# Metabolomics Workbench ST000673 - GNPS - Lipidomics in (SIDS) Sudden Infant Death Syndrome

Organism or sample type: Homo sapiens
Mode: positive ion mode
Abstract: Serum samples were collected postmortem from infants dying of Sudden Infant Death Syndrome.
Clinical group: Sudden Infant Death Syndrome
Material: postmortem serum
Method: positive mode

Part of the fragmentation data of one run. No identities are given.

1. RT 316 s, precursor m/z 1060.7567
# m/z	height
556.520	0.06
638.456	0.10
697.523	0.88
697.555	0.10
698.507	0.10
708.416	0.10
1060.766	1.00

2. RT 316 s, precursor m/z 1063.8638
# m/z	height
514.451	0.04
638.453	0.05
673.378	0.09
697.521	1.00
698.512	0.04
698.534	0.05
699.533	0.04

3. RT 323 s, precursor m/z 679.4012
# m/z	height
59.063	0.07
125.001	0.03
184.072	1.00
185.075	0.18
619.173	0.02
621.340	0.03

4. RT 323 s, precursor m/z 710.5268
# m/z	height
59.064	0.04
88.112	0.04
411.281	0.03
514.460	0.18
526.506	0.03
540.470	0.16
540.494	0.02
638.449	0.34
639.463	0.04
664.466	0.37
665.470	0.06
697.521	1.00
698.529	0.13
710.525	0.41

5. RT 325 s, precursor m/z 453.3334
# m/z	height
88.116	0.02
187.036	0.22
353.321	0.01
393.275	0.01
417.366	0.05
420.335	0.05
435.377	0.23
453.335	1.00

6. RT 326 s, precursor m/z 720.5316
# m/z	height
100.113	0.02
184.072	0.08
280.259	0.02
391.285	0.02
500.481	0.09
518.489	0.06
518.510	0.03
621.290	0.01
621.335	0.03
621.358	0.02
680.443	0.02
690.994	0.04
691.029	0.01
720.529	1.00

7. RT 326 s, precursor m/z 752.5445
# m/z	height
100.113	0.01
132.138	0.04
184.072	0.04
469.373	0.01
540.465	0.05
653.439	0.02
653.462	0.02
664.464	0.09
665.490	0.01
671.248	0.03
697.526	0.01
723.543	0.32
724.533	0.03
752.544	1.00

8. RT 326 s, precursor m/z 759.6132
# m/z	height
184.072	1.00
185.077	0.09
430.383	0.03
640.464	0.06
699.482	0.04
699.529	0.14
699.568	0.06
701.561	0.98

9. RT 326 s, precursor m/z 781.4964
# m/z	height
184.072	0.02
335.125	0.30
358.061	0.03
374.104	0.02
375.102	0.02
446.123	0.02
469.367	0.05
540.469	0.07
540.488	0.06
640.494	0.04
664.463	0.20
722.476	0.05
723.540	0.60
781.504	1.00

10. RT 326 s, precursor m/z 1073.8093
# m/z	height
453.395	0.04
540.459	0.16
664.469	0.33
723.540	1.00
723.583	0.08
724.515	0.10
724.562	0.07

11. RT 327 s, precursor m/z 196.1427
# m/z	height
54.938	0.06
69.961	0.15
71.943	0.14
73.030	0.05
84.085	0.07
112.052	0.31
113.951	1.00
137.053	0.10
137.105	0.06
141.953	0.06
154.099	0.30
154.978	0.87
179.086	0.10
196.144	0.57

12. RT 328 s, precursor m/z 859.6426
# m/z	height
413.264	1.00
469.362	0.17
799.521	0.03
859.633	0.32

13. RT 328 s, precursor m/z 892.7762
# m/z	height
165.090	0.07
327.291	0.03
328.292	0.04
429.372	0.12
446.395	0.02
613.519	0.19
614.521	0.36
615.523	1.00
875.551	0.23
892.770	0.07

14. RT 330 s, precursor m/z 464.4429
# m/z	height
74.099	0.14
85.102	0.03
149.022	0.04
165.091	0.12
177.084	0.02
191.105	0.03
205.123	0.03
219.134	0.03
264.268	0.04
373.318	0.03
429.374	1.00
447.350	0.24
447.405	0.03

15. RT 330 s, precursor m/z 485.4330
# m/z	height
59.062	0.23
219.058	0.04
309.281	0.05
384.346	0.03
450.439	0.14
467.340	0.14
467.417	0.03
468.440	0.03
485.429	1.00

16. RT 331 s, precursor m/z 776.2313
# m/z	height
184.073	0.58
185.075	0.10
281.049	0.11
297.084	0.12
341.019	0.12
355.069	0.34
371.098	0.39
429.091	0.17
445.118	0.20
503.103	0.12
616.180	0.09
617.178	0.14
741.189	0.13
776.234	1.00

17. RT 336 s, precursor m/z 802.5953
# m/z	height
203.143	0.07
204.146	0.02
219.173	1.00
220.176	0.71
673.404	0.02
729.464	0.10
785.526	0.47

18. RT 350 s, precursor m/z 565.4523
# m/z	height
59.063	0.12
120.995	0.11
193.019	0.09
194.021	0.05
289.180	0.09
362.209	0.09
379.217	0.07
380.221	0.11
429.380	0.09
489.394	0.26
505.438	0.05
548.406	0.46
550.418	0.05
565.445	1.00

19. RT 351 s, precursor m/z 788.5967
# m/z	height
184.072	0.14
352.284	0.03
603.532	1.00
647.502	0.54
725.556	0.03
730.535	0.62
786.037	0.02

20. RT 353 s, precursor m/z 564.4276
# m/z	height
120.997	0.31
133.085	0.04
173.080	0.05
193.010	0.16
193.021	0.03
211.032	0.16
289.182	0.17
361.203	0.09
379.211	0.18
445.366	0.18
520.413	0.11
547.395	0.35
547.417	0.11
564.432	1.00

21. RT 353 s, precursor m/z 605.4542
# m/z	height
445.354	0.94
445.379	0.31
503.416	1.00

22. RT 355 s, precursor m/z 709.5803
# m/z	height
88.114	0.01
184.073	0.01
186.081	0.01
496.504	0.04
502.489	0.02
520.503	0.01
526.513	0.15
650.507	0.28
703.559	0.03
703.594	0.02
707.292	0.01
709.583	1.00

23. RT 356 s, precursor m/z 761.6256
# m/z	height
184.073	0.25
703.572	1.00
761.623	0.18

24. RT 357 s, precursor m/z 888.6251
# m/z	height
184.072	0.13
546.527	0.04
628.525	0.02
703.555	0.05
722.552	0.07
828.392	0.02
828.538	0.03
830.571	1.00
870.602	0.04
870.632	0.03
888.625	0.39

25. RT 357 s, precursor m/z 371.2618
# m/z	height
59.063	0.04
59.071	0.02
118.917	0.02
129.058	0.04
147.070	0.01
152.151	0.03
162.946	0.11
222.021	0.02
229.191	0.02
259.197	0.01
264.271	0.09
270.163	0.03
362.256	0.33
371.265	1.00

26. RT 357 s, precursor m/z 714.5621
# m/z	height
184.074	0.46
502.501	0.03
520.513	0.03
542.490	0.25
543.488	0.03
573.490	0.10
666.482	0.51
667.488	0.06
685.562	0.02
703.571	1.00
704.580	0.17
714.556	0.30

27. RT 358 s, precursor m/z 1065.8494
# m/z	height
184.073	0.14
542.491	0.04
666.482	0.11
703.571	1.00
704.572	0.10
725.554	0.69
726.541	0.03
726.564	0.05
1065.844	0.42

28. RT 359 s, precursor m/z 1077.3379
# m/z	height
542.495	0.05
543.491	0.03
666.482	0.21
667.485	0.08
725.555	1.00
726.559	0.52
727.563	0.04
1077.340	0.74

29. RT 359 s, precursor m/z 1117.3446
# m/z	height
184.072	0.05
542.490	0.06
666.480	0.13
667.484	0.03
703.576	0.31
704.585	0.05
725.554	0.70
726.559	0.43
727.566	0.14
804.519	0.03
805.530	0.05
806.561	0.06
828.554	0.06
1117.333	1.00

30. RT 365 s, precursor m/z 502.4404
# m/z	height
183.174	0.03
229.180	0.13
257.211	0.34
285.242	0.35
313.275	0.21
467.409	1.00
485.325	0.03
485.420	0.09
502.443	0.28

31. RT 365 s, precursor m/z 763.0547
# m/z	height
184.074	0.25
185.075	0.04
578.528	0.14
599.510	0.05
616.175	0.15
621.481	0.11
622.488	0.15
622.938	0.04
682.442	0.04
704.578	0.44
705.582	0.12
725.560	0.11
726.565	0.14
763.047	1.00

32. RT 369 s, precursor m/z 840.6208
# m/z	height
184.073	0.12
655.560	0.03
782.567	1.00
840.616	0.30

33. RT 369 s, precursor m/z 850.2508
# m/z	height
184.073	0.17
223.057	0.06
297.077	0.10
341.014	0.08
355.070	0.33
371.099	0.23
429.080	0.13
445.120	0.22
503.107	0.07
577.120	0.05
706.501	0.05
791.526	0.05
815.224	0.05
850.246	1.00

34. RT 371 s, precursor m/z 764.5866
# m/z	height
184.074	0.03
579.534	1.00
623.503	0.17
706.537	0.09

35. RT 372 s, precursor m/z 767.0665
# m/z	height
184.073	0.52
580.534	0.13
581.541	0.28
582.546	0.18
645.481	0.11
668.500	0.26
703.566	0.10
704.575	0.14
705.590	1.00
706.538	0.17
726.557	0.15
727.571	0.97
728.576	0.12
767.058	0.26

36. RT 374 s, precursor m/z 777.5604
# m/z	height
184.073	0.85
185.073	0.09
592.539	0.07
594.516	0.04
718.515	0.06
719.584	0.09
725.556	0.05
726.568	0.06
727.575	0.06
730.548	0.07
730.594	0.04
732.553	1.00

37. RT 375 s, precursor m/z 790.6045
# m/z	height
184.073	0.48
605.548	0.22
649.512	0.09
732.549	1.00
756.550	0.03
758.564	0.03

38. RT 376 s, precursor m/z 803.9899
# m/z	height
125.000	0.03
184.072	1.00
185.077	0.20
621.466	0.18
745.482	0.41
782.554	0.34
782.585	0.29
782.611	0.08
783.564	0.80
783.591	0.30
784.534	0.03
784.551	0.08
784.576	0.55
784.618	0.06

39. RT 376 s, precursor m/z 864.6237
# m/z	height
184.073	0.11
806.565	1.00
864.618	0.17

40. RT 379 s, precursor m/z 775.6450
# m/z	height
184.073	0.50
195.002	0.02
634.522	0.06
717.587	1.00
757.617	0.04

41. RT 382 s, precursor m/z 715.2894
# m/z	height
184.070	1.00
185.085	0.15
574.487	0.51
600.503	0.85
600.540	0.20
697.557	0.28

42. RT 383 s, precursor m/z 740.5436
# m/z	height
313.275	0.11
599.502	1.00

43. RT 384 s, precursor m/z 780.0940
# m/z	height
146.982	0.06
184.073	0.56
185.076	0.08
575.504	0.13
597.484	0.56
721.477	0.73
758.567	0.71
759.572	1.00
760.573	0.57
761.580	0.05

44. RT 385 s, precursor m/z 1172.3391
# m/z	height
184.071	0.09
721.463	0.06
758.530	0.06
758.565	0.47
780.538	0.68
781.549	0.49
782.566	0.45
783.576	0.06
804.552	0.55
805.547	0.23
806.548	0.09
806.570	0.14
828.553	0.28
1172.333	1.00

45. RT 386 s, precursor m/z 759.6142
# m/z	height
86.098	0.04
125.000	0.10
184.072	1.00
184.962	0.04
185.075	0.42
496.337	0.03
497.343	0.04
576.505	0.02
757.141	0.14

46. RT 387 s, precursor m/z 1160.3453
# m/z	height
184.072	0.06
597.484	0.06
621.484	0.03
721.473	0.08
745.470	0.02
758.566	0.35
759.564	0.04
780.545	1.00
781.551	0.33
782.562	0.29
783.571	0.02
804.550	0.31
805.565	0.03
1160.332	0.59

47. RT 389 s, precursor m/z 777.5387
# m/z	height
184.074	0.02
419.257	0.01
478.324	0.09
490.296	0.01
502.330	0.11
503.345	0.01
575.499	0.04
637.431	0.01
649.419	0.04
664.275	0.01
737.443	0.04
758.570	0.04
772.530	0.01
777.538	1.00

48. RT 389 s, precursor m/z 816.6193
# m/z	height
184.073	0.14
631.561	0.04
758.566	1.00
816.608	0.28

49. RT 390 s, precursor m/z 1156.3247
# m/z	height
184.075	0.03
502.317	0.01
758.560	0.20
759.539	0.01
759.573	0.23
760.575	0.17
761.568	0.11
777.543	0.04
778.039	0.03
780.554	0.01
785.595	0.02
786.595	0.01
796.546	0.01
1156.319	1.00

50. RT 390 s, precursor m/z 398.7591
# m/z	height
86.099	0.02
163.014	0.03
295.195	0.11
319.194	1.00
398.762	0.33

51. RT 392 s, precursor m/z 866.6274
# m/z	height
184.073	0.11
681.582	0.04
808.582	1.00
866.615	0.33

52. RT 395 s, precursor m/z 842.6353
# m/z	height
184.073	0.12
784.582	1.00
842.629	0.24

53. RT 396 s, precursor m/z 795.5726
# m/z	height
184.072	0.24
601.516	0.03
623.498	0.13
747.493	0.15
781.556	0.03
782.559	0.03
783.576	0.03
784.581	1.00
785.588	0.12
786.587	0.03

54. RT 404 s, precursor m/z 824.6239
# m/z	height
184.074	0.12
766.573	1.00
824.620	0.30

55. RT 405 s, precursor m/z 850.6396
# m/z	height
184.073	0.12
735.574	0.02
792.587	1.00
850.645	0.18

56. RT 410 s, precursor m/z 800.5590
# m/z	height
184.073	0.67
185.077	0.10
186.077	0.05
385.275	0.77
416.289	0.43
508.282	0.05
611.584	0.05
659.541	0.24
741.475	0.09
741.548	0.05
742.573	1.00
760.581	0.10
768.567	0.05
782.556	0.15

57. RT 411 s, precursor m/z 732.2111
# m/z	height
125.001	0.03
184.073	1.00
185.075	0.11
577.507	0.02

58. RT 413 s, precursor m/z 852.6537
# m/z	height
184.073	0.12
794.602	1.00
852.657	0.17

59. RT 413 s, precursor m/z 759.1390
# m/z	height
125.000	0.02
184.073	1.00
185.076	0.12
734.568	0.02
756.542	0.07
757.547	0.05

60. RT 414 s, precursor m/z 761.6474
# m/z	height
86.098	0.04
125.000	0.09
184.073	1.00
184.962	0.02
185.075	0.44
496.338	0.02
497.343	0.04
578.521	0.02
759.151	0.14
